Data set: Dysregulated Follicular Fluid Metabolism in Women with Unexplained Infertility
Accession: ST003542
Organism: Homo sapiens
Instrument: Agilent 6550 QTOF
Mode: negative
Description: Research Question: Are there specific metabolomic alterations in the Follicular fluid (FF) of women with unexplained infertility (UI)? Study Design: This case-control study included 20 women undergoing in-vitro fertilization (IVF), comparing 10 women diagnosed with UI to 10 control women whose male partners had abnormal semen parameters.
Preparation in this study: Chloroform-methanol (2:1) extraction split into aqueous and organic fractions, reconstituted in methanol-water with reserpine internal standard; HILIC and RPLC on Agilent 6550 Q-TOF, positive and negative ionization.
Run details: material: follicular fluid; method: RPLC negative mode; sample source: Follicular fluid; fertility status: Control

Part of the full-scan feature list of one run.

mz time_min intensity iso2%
224.989 22.08 3.4e2 -
220.840 22.11 1.0e3 -
346.882 22.11 7.3e2 -
176.830 22.11 6.0e2 -
258.814 22.11 5.6e2 -
260.780 22.11 5.2e2 -
220.980 22.11 4.9e2 -
143.863 22.11 4.5e2 -
202.915 22.11 4.1e2 -
356.913 22.11 3.7e2 -
236.888 22.11 3.7e2 -
258.760 22.13 4.5e2 -
270.789 22.13 3.1e2 -
318.974 22.13 2.8e2 -
194.984 22.15 4.3e2 -
192.926 22.16 8.3e2 -
258.911 22.16 5.6e2 -
209.829 22.16 4.4e2 -
228.982 22.16 4.3e2 -
172.921 22.18 1.4e3 -
222.838 22.18 6.2e2 -
124.887 22.18 5.0e2 -
331.914 22.18 4.2e2 -
130.988 22.20 7.0e2 -
216.983 22.20 6.6e2 -
140.950 22.20 4.8e2 -
194.902 22.20 4.3e2 -
282.994 22.21 3.3e2 -
260.779 22.23 6.3e2 -
218.983 22.23 6.2e2 -
263.846 22.23 4.0e2 -
253.817 22.23 3.0e2 -
208.896 22.25 6.7e2 -
130.921 22.25 5.4e2 -
270.791 22.25 4.9e2 -
204.984 22.26 7.2e2 -
162.015 22.26 5.6e2 -
196.940 22.26 3.6e2 -
176.915 22.28 6.2e2 -
202.955 22.28 5.4e2 -
320.734 22.28 4.9e2 -
229.869 22.28 4.6e2 -
332.908 22.28 3.6e2 -
232.923 22.31 8.6e2 -
356.913 22.31 5.7e2 -
222.836 22.31 4.8e2 -
346.878 22.33 7.8e2 -
181.894 22.33 4.8e2 -
268.793 22.35 8.5e2 -
110.902 22.35 6.4e2 -
159.845 22.35 6.2e2 -
135.891 22.35 5.0e2 -
254.981 22.35 4.9e2 -
192.881 22.35 4.6e2 -
238.885 22.35 4.3e2 -
286.872 22.35 3.4e2 -
160.910 22.36 7.4e2 -
162.995 22.36 5.4e2 -
270.860 22.36 4.0e2 -
209.827 22.38 4.3e2 -
411.645 22.38 3.7e2 -
196.935 22.38 3.7e2 -
258.994 22.38 2.8e2 -
187.867 22.40 4.8e2 -
114.924 22.40 3.5e2 -
283.257 22.41 1.2e3 -
256.951 22.41 5.6e2 -
315.827 22.41 5.0e2 -
220.979 22.41 3.5e2 -
279.850 22.43 5.8e2 -
248.918 22.43 5.0e2 -
252.894 22.43 3.6e2 -
171.016 22.43 2.8e2 -
218.924 22.45 7.8e2 -
168.983 22.45 3.8e2 -
198.994 22.45 3.7e2 -
250.897 22.46 6.9e2 -
212.890 22.46 5.5e2 -
266.791 22.46 5.2e2 -
272.899 22.46 4.9e2 -
202.824 22.46 4.8e2 -
103.916 22.46 4.6e2 -
178.972 22.48 6.9e2 -
162.015 22.48 5.9e2 -
176.911 22.48 4.0e2 -
222.842 22.52 6.1e2 -
258.916 22.52 5.6e2 -
194.924 22.52 4.7e2 -
214.921 22.53 4.9e2 -
317.821 22.53 2.8e2 -
228.956 22.55 7.0e2 -
210.937 22.55 4.6e2 -
332.912 22.55 3.7e2 -
140.952 22.55 3.2e2 -
170.828 22.58 7.2e2 -
202.797 22.58 5.5e2 -
256.949 22.58 4.2e2 -
181.835 22.58 3.4e2 -
154.945 22.60 8.5e2 -
177.840 22.60 7.1e2 -
268.907 22.60 6.4e2 -
256.761 22.60 6.1e2 -
254.764 22.60 4.9e2 -
206.818 22.60 3.5e2 -
143.882 22.62 1.2e3 -
180.970 22.62 8.8e2 -
253.820 22.62 5.0e2 -
148.947 22.62 4.9e2 -
191.812 22.62 3.9e2 -
260.781 22.63 6.8e2 -
270.857 22.63 6.3e2 -
196.940 22.63 4.7e2 -
268.790 22.65 5.9e2 -
158.946 22.65 4.5e2 -
222.837 22.67 6.1e2 -
155.906 22.67 4.4e2 -
261.809 22.67 4.0e2 -
286.986 22.67 3.6e2 -
112.902 22.68 5.5e2 -
413.641 22.68 4.4e2 -
165.835 22.72 6.5e2 -
121.026 22.72 4.0e2 -
126.899 22.72 3.8e2 -
268.907 22.75 8.0e2 -
202.913 22.75 5.2e2 -
135.892 22.75 4.9e2 -
258.759 22.75 4.8e2 -
114.930 22.77 3.9e2 -
192.880 22.78 5.1e2 -
276.988 22.78 3.2e2 -
322.733 22.78 2.9e2 -
270.792 22.80 5.1e2 -
266.981 22.80 4.4e2 -
228.847 22.80 3.8e2 -
194.984 22.82 5.3e2 -
173.837 22.82 2.8e2 -
298.899 22.82 2.6e2 -
232.926 22.83 8.3e2 -
180.966 22.85 5.7e2 -
256.944 22.87 4.6e2 -
143.859 22.90 3.4e2 -
208.838 22.90 3.0e2 -
